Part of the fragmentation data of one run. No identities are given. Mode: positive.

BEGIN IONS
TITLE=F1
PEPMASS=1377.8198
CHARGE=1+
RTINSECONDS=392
214.1448 24
427.2819 36
445.2916 120
446.2966 26
467.2737 999
483.2390 29
489.2556 333
505.2292 18
911.5478 100
933.5379 595
942.4862 27
949.5058 145
955.5223 617
964.4688 14
971.4963 16
1017.4888 16
END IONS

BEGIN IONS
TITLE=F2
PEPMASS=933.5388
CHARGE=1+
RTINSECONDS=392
214.1448 95
314.1960 115
399.2865 209
445.2916 112
467.2272 28
483.2390 229
487.2618 10
489.2556 999
505.2291 42
545.2116 16
698.4089 25
700.3997 25
729.3511 49
911.5478 330
927.5229 457
931.5105 19
933.5379 106
END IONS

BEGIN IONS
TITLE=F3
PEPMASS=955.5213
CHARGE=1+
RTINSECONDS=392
214.1448 95
314.1960 115
399.2865 209
445.2916 112
467.2272 28
487.2618 10
489.2556 999
505.2291 42
545.2116 16
698.4089 25
700.3997 25
911.5478 330
931.5105 19
933.5379 106
942.4859 89
949.5058 177
955.5223 698
END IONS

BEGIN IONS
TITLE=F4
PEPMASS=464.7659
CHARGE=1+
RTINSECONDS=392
156.0339 779
186.1495 232
204.0644 140
206.0861 163
242.1079 999
252.0906 396
270.1023 860
309.2022 172
353.2044 120
END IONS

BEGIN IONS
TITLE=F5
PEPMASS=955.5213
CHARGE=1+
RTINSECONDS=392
208.1284 35
335.0887 13
354.0556 25
391.1534 16
419.1458 32
433.1628 22
469.2788 43
483.2390 162
487.1364 35
487.2406 14
505.2290 46
672.2753 15
694.2630 10
694.2654 11
927.5229 59
934.5369 16
949.5058 239
955.5223 999
END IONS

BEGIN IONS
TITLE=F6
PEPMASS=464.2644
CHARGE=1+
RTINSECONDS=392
156.0339 779
186.1495 232
204.0644 140
206.0861 163
242.1079 999
252.0906 396
270.1023 860
309.2022 172
353.2044 120
END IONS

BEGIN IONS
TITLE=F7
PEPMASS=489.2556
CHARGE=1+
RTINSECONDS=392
156.0339 10
186.1495 92
242.1079 18
254.1367 190
270.1023 14
276.1194 48
353.2044 18
354.1583 11
354.1896 999
354.3621 16
467.2737 291
489.2556 82
END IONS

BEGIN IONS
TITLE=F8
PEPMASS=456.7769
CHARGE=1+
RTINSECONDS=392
156.0339 779
186.1495 232
204.0644 140
206.0861 163
242.1079 999
252.0906 396
270.1023 860
309.2022 172
353.2044 120
END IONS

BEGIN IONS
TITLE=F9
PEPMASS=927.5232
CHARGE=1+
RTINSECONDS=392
72.0806 44
186.1495 92
254.1367 190
353.2044 18
354.1583 11
354.1896 999
483.2390 23
END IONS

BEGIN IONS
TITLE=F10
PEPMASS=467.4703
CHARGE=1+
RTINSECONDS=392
72.0806 44
156.0339 10
186.1495 92
242.1079 18
254.1367 190
270.1023 14
276.1194 48
353.2044 18
354.1583 11
354.1896 999
354.3621 16
END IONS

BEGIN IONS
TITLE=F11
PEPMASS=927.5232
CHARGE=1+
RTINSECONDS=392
186.1495 29
214.1448 21
314.1960 25
354.1896 41
399.2865 45
445.2916 24
467.2737 999
467.4719 14
483.2390 50
489.2556 216
498.2021 18
729.3511 11
911.5478 71
927.5229 99
END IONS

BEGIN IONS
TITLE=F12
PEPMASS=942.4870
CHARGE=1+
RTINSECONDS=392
186.1495 29
214.1448 21
314.1960 25
399.2865 45
445.2916 24
467.2737 999
467.4719 14
483.2390 50
489.2556 216
498.2021 18
729.3511 11
911.5478 71
927.5229 99
933.5379 23
942.4859 19
END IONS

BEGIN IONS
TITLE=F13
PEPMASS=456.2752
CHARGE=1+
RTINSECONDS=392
156.0339 779
186.1495 232
204.0644 140
206.0861 163
242.1079 999
252.0906 396
270.1023 860
309.2022 172
353.2044 120
END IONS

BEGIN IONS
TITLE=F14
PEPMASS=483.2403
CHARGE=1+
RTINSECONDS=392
156.0339 10
242.1079 18
254.1367 190
270.1023 14
276.1194 48
353.2044 18
354.1583 11
354.1896 999
354.3621 16
467.2737 291
483.2390 14
END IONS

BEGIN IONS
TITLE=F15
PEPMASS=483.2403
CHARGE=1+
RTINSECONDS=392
156.0339 779
186.1495 232
204.0644 140
206.0861 163
242.1079 999
252.0906 396
270.1023 860
309.2022 172
353.2044 120
483.2390 792
END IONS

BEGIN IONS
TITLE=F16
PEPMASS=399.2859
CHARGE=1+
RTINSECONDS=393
72.0806 44
186.1495 92
254.1367 190
276.1194 48
353.2044 18
354.1583 11
354.1896 999
354.3621 16
END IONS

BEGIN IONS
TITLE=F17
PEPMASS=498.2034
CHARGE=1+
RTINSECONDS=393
156.0339 10
186.1495 92
242.1079 18
254.1367 190
270.1023 14
276.1194 48
353.2044 18
354.1583 11
354.1896 999
354.3621 16
467.2737 291
489.2556 82
END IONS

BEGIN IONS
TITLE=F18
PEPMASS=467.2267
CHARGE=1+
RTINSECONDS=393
72.0806 44
156.0339 10
186.1495 92
242.1079 18
254.1367 190
270.1023 14
276.1194 48
353.2044 18
354.1583 11
354.1896 999
354.3621 16
END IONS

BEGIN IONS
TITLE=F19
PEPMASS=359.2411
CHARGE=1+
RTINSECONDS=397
359.2411 999
END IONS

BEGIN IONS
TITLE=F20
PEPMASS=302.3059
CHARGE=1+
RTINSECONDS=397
268.2643 999
302.3058 137
END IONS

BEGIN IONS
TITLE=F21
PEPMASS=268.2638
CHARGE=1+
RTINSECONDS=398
268.2643 999
END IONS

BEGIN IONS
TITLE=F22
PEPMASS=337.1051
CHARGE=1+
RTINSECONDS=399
277.2532 999
END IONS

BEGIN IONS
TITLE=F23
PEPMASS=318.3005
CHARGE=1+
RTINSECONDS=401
270.2789 999
END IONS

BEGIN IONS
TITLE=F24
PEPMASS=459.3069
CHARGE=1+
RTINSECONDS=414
186.1500 85
254.1374 195
368.2048 999
END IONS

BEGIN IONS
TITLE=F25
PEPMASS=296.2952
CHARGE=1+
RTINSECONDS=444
281.2960 999
END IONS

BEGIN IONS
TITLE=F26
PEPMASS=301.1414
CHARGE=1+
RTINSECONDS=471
301.1415 999
END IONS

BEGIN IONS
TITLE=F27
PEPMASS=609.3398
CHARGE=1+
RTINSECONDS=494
177.1280 7
609.3403 999
END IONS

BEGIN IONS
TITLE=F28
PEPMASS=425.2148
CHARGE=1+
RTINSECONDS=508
365.1934 999
END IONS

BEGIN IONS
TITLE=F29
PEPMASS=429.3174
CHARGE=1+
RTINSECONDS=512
385.2923 483
429.3186 999
END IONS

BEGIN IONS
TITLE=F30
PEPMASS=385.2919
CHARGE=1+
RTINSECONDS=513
341.2662 126
385.2923 999
END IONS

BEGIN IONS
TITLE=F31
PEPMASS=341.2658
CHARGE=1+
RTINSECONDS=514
341.2662 999
END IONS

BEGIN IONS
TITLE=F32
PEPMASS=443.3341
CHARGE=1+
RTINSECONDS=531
399.3084 422
443.3344 999
END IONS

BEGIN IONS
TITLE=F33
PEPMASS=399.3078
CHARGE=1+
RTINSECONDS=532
399.3084 999
END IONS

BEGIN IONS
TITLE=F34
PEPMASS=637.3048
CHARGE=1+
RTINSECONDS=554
310.3097 114
337.0249 142
393.0872 100
469.1190 138
525.1809 620
573.5333 196
581.2431 999
633.4573 76
END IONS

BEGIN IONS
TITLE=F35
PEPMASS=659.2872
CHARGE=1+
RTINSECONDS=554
608.3935 32
613.5639 33
631.5430 23
637.3067 114
659.2878 999
END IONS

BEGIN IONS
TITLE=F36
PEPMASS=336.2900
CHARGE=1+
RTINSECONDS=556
184.8903 999
END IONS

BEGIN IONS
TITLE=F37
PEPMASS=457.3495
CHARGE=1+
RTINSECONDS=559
413.3239 249
457.3500 999
END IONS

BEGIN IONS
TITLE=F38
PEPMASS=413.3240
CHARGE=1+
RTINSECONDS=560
320.8644 54
413.3239 999
END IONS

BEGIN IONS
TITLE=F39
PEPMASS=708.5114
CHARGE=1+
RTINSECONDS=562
295.1947 20
325.2121 16
337.2335 17
353.2663 461
393.2994 13
413.2675 99
551.3285 493
607.3908 289
613.5640 23
659.5700 25
663.4523 118
685.4369 999
END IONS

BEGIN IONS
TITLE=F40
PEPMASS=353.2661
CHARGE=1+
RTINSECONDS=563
295.1947 43
325.2121 36
337.2335 36
353.2663 999
END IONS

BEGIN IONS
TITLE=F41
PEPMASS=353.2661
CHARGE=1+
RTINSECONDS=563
295.1947 999
END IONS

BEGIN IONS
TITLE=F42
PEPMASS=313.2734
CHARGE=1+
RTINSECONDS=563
295.1947 999
END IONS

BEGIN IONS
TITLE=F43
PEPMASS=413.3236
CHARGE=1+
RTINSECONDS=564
295.1947 546
320.8647 154
413.3239 999
END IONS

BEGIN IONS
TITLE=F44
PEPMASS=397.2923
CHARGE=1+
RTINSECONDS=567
283.2628 417
320.8657 405
397.2921 999
END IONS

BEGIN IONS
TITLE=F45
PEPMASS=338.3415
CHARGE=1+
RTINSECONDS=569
327.2225 999
END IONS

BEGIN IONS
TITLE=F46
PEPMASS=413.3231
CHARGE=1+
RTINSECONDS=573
158.9640 446
242.9252 64
310.9281 80
320.8661 198
368.4248 557
369.2981 118
413.3230 999
END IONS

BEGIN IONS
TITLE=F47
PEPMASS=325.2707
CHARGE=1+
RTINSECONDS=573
184.8908 999
END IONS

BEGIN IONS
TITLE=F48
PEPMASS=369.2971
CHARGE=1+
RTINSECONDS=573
158.9640 999
252.8768 330
320.8661 442
369.2981 264
END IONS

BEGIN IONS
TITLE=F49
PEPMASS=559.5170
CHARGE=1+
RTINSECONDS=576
255.2514 10
268.2636 16
393.2430 18
417.2495 9
443.3128 50
498.9013 8
508.5450 20
528.4811 11
545.5007 32
547.4925 12
559.5169 999
END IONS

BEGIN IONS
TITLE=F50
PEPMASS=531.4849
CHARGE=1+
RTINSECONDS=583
254.2481 999
301.2148 165
404.9141 121
417.2436 170
472.3465 82
489.2892 76
499.3732 151
END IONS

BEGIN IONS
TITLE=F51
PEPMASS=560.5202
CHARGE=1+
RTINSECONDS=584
296.2938 243
301.2148 333
309.3262 623
327.0803 571
417.2436 342
452.7840 204
475.2876 340
499.3732 304
523.6013 999
533.4006 147
END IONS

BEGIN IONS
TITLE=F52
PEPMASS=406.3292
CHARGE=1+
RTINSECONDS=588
200.9531 502
226.9521 999
360.3220 180
378.9187 141
406.3296 146
END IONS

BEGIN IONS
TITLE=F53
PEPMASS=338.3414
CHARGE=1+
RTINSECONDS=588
90.9769 348
226.9521 999
END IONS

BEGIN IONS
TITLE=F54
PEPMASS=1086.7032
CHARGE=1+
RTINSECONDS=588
406.3297 14
588.5535 6
699.4687 20
700.4921 6
737.5421 7
823.5289 54
846.4917 9
933.6289 6
1033.7056 11
1047.6912 21
1052.7118 28
1053.7161 8
1058.6736 14
1064.7229 477
1076.7144 6
1078.7468 6
1079.7462 8
1086.7043 999
END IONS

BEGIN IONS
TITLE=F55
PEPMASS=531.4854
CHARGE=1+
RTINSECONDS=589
253.2646 128
254.2480 999
406.3297 486
422.3059 42
430.2984 167
435.2678 60
447.8991 39
471.3419 496
481.3060 61
488.8811 44
503.4601 37
529.4026 47
END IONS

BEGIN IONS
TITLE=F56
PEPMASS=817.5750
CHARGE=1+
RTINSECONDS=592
141.1142 260
302.2148 173
429.2936 229
438.1899 449
476.1964 159
531.4868 999
573.1611 293
579.4351 332
582.4238 137
659.3755 232
663.4446 412
666.4773 129
701.4131 203
713.4937 147
727.3691 138
733.5053 289
747.5244 304
783.3943 156
END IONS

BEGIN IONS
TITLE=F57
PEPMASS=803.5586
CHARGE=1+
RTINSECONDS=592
141.1142 173
302.2148 115
429.2936 152
438.1899 299
476.1964 106
531.4868 665
573.1611 195
579.4351 221
647.4209 999
649.4188 170
659.3755 154
663.4446 275
701.4131 135
713.4937 98
733.5053 192
747.5244 202
757.3979 122
783.3943 104
END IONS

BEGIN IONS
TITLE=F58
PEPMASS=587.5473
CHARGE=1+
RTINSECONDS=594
310.3120 999
429.2939 243
441.2111 139
463.2004 67
485.3579 147
494.5623 264
517.3125 186
523.5999 140
538.5859 151
551.6314 537
559.5095 424
574.5350 633
585.4430 86
END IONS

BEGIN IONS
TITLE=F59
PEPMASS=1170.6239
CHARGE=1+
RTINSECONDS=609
699.4661 15
709.5129 22
905.5975 20
937.6217 26
1008.6973 17
1018.6807 78
1036.6915 459
1058.6733 999
1080.6541 200
1102.6373 144
1124.6195 37
END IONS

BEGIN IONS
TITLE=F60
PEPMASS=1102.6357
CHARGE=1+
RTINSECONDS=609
1058.6733 999
1102.6373 144
END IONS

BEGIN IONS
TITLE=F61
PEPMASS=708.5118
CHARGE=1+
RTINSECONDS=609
308.2933 75
363.2500 32
461.3045 98
551.6306 210
565.5662 35
607.3898 999
621.4315 30
659.5718 76
664.4594 188
665.4776 30
671.4981 38
679.5088 28
687.4372 46
691.5064 93
695.3726 30
702.4131 51
703.5245 34
706.5331 35
END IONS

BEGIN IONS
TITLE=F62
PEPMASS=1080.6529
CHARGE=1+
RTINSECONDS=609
455.2874 24
483.3445 13
596.4267 18
667.4401 26
685.4447 230
699.4661 15
709.5129 22
877.6027 13
905.5975 20
923.6091 12
937.6217 26
1008.6973 17
1018.6807 78
1022.6798 12
1036.6915 459
1044.6565 12
1058.6733 999
1080.6541 200
END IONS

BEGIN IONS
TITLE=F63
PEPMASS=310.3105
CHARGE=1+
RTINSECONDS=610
226.9524 999
310.3113 324
END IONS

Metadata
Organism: Bacillus
MS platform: Waters Vion IMS QTof
Material: fermentation broth supernatant
Extract: ethyl acetate
Strain: Bacillus phylogenetic group B1
This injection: chromatography: Reversed phase; ACQUITY UPLC BEH C18 (50 x 2.1mm,1.7um)
Title: Metabolomics and Molecular Networking-Guided Screening of Bacillus-Derived Bioactive Compounds Against a Highly Lethal Vibrio Species
